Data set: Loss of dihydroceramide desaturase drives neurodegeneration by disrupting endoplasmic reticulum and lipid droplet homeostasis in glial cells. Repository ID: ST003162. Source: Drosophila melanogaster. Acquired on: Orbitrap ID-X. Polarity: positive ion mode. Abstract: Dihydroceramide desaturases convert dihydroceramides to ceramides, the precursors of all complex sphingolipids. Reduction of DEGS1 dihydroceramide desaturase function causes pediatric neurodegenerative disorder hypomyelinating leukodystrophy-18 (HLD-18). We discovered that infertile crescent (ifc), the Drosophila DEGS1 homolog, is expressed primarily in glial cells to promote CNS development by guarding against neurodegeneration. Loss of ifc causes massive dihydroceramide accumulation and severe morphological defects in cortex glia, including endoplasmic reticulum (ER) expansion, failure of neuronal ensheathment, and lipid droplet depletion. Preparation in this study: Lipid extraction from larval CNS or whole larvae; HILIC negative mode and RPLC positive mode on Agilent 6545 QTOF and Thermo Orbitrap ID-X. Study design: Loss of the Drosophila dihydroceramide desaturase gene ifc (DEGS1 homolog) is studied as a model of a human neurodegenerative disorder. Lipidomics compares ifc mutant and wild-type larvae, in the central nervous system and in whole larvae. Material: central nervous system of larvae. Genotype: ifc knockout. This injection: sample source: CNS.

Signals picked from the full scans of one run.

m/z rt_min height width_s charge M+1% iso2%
516.332 2.37 1.1e5 5 - - -
281.111 2.37 7.1e4 8 1 21 -
437.194 2.37 6.7e4 8 - - -
417.218 2.37 5.1e4 7 - - -
462.276 2.39 7.8e4 6 1 17 -
488.301 2.39 1.3e5 6 1 28 -
353.107 2.40 2.4e5 6 1 19 5
616.463 2.40 5.8e4 8 - - -
502.280 2.44 1.0e5 5 1 33 -
544.327 2.44 9.0e4 4 1 37 -
738.529 2.44 4.7e4 5 1 28 -
230.248 2.44 4.5e4 7 - - -
457.222 2.44 4.4e4 5 1 30 -
356.316 2.44 5.7e4 4 1 23 -
717.017 2.44 4.5e4 5 - - -
672.489 2.47 6.3e4 6 2 83 -
694.502 2.47 5.2e4 6 2 72 -
716.516 2.47 4.8e4 6 1 33 -
413.196 2.49 3.9e4 12 1 29 -
650.476 2.50 6.9e4 6 2 71 -
628.463 2.50 6.5e4 6 2 63 -
424.327 2.50 5.0e4 5 1 18 -
584.437 2.50 4.5e4 6 2 56 -
606.450 2.50 4.4e4 6 2 80 -
295.101 2.51 5.9e4 4 1 15 -
590.385 2.54 1.6e5 6 2 76 -
1179.762 2.54 4.6e4 6 1 89 -
554.390 2.57 5.9e4 5 1 30 -
354.240 2.57 7.6e4 4 1 15 -
253.239 2.57 4.2e4 11 - - -
352.306 2.59 3.9e4 5 1 20 -
996.600 2.63 2.8e5 6 1 59 19
225.207 2.66 9.0e4 18 - - -
295.101 2.66 6.9e4 5 1 18 -
265.079 2.68 1.5e5 6 1 16 -
540.374 2.72 2.0e5 4 1 29 6
274.274 2.72 1.5e5 6 1 17 -
568.406 2.72 4.4e4 4 1 26 -
701.510 2.75 4.0e4 7 1 47 -
679.497 2.75 4.8e4 6 2 66 -
339.153 2.76 6.8e4 6 1 30 -
657.484 2.76 5.2e4 7 2 71 -
482.369 2.77 5.5e4 7 1 33 -
313.083 2.80 9.3e4 8 1 18 9
372.311 2.82 8.7e4 5 1 22 -
210.087 2.82 4.4e4 4 - - -
266.150 2.83 1.0e5 4 1 14 -
483.647 2.83 1.0e5 22 - - -
397.201 2.85 6.5e4 5 1 27 -
484.306 2.87 2.5e5 4 1 33 5
442.259 2.87 2.0e5 4 1 29 4
498.322 2.87 1.1e5 5 1 29 -
470.290 2.87 9.5e4 4 1 31 -
725.468 2.88 1.2e5 21 1 19 -
478.322 2.88 1.1e5 4 1 34 6
371.327 2.88 4.5e4 4 1 26 -
353.107 2.88 4.5e4 4 1 16 -
724.966 2.90 1.5e5 21 1 43 -
534.298 2.90 9.3e4 4 1 38 34
483.981 2.90 8.6e4 22 - - -
450.204 2.90 4.6e4 4 1 22 33
245.111 2.90 4.5e4 4 - - -
506.267 2.91 1.4e5 5 1 30 29
452.322 2.93 8.2e4 4 1 28 -
480.353 2.93 5.4e4 4 1 25 -
580.272 2.94 7.2e4 5 - - -
468.309 2.94 4.7e4 5 - - -
561.380 2.96 6.4e4 5 2 63 -
854.547 2.96 5.1e4 5 1 54 -
494.324 2.99 1.2e5 5 1 25 -
810.521 2.99 1.2e5 4 1 43 11
1060.699 2.99 6.2e4 5 1 62 20
748.542 2.99 5.1e4 11 1 37 -
539.367 3.00 1.2e5 5 2 51 -
369.084 3.01 9.9e4 5 1 22 8
704.516 3.01 6.6e4 9 1 39 11
517.353 3.03 2.3e5 5 2 55 -
766.495 3.03 2.1e5 5 1 39 10
1016.672 3.03 1.7e5 4 1 55 18
730.531 3.03 4.0e4 7 1 41 -
660.489 3.05 1.0e5 9 1 36 9
750.500 3.05 5.4e4 5 1 41 -
616.463 3.07 1.3e5 10 1 30 9
398.327 3.08 1.8e5 6 1 22 3
1000.678 3.08 4.1e4 5 1 50 17
706.474 3.09 1.1e5 5 1 37 11
956.651 3.11 8.5e4 5 1 51 16
464.814 3.11 3.9e4 6 2 65 -
662.448 3.12 2.3e5 6 1 40 9
639.372 3.12 6.2e4 6 1 39 -
540.411 3.12 6.2e4 7 1 32 -
562.395 3.12 4.2e4 7 1 35 -
451.314 3.15 2.6e5 5 2 52 -
442.801 3.15 5.5e4 5 2 52 -
912.625 3.16 2.0e5 5 1 58 17
572.437 3.16 1.7e5 9 1 31 7
452.277 3.16 6.8e4 5 1 23 -
889.549 3.16 4.4e4 5 1 47 -
595.345 3.16 1.3e5 4 1 37 7
611.319 3.16 6.9e4 4 1 33 -
